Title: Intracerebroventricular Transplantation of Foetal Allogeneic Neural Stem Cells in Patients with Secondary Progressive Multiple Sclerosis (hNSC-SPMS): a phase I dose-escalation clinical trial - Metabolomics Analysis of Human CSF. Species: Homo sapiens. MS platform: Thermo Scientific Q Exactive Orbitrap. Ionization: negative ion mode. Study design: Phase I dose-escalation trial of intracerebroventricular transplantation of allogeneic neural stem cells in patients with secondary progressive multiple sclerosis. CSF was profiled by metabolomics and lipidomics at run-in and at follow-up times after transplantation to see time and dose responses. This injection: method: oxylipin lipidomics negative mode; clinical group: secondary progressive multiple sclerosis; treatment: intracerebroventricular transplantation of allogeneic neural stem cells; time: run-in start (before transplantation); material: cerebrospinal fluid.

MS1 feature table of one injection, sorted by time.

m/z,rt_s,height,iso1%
421.974,130,2.7e4,-
305.969,130,2.7e4,-
315.145,130,2.7e4,-
496.015,130,2.6e4,-
306.931,130,2.6e4,-
329.161,130,2.5e4,-
229.011,130,2.2e4,-
315.920,130,2.1e4,-
419.051,130,1.9e4,-
310.963,130,6.5e4,-
267.964,130,5.8e4,-
308.931,130,4.4e4,-
278.994,130,4.1e4,-
291.903,130,2.8e4,-
345.156,130,2.7e4,-
279.031,130,2.7e4,-
256.934,130,2.1e4,-
243.088,130,2.0e4,-
227.201,130,1.9e4,-
355.987,131,8.6e4,20
359.946,131,5.6e4,-
301.932,131,5.0e4,-
594.123,131,4.1e4,-
335.889,131,2.8e4,-
326.926,131,2.7e4,-
313.129,131,2.3e4,-
309.981,131,2.1e4,-
345.959,131,2.0e4,-
541.266,131,6.8e4,-
281.969,131,6.7e4,-
255.124,131,3.0e4,-
572.112,131,3.0e4,-
121.028,131,1.3e5,-
225.113,131,3.7e4,-
311.961,131,3.7e4,-
285.135,131,3.1e4,-
125.096,131,2.9e4,-
197.082,131,2.7e4,-
269.140,132,2.7e4,-
141.091,132,2.1e4,-
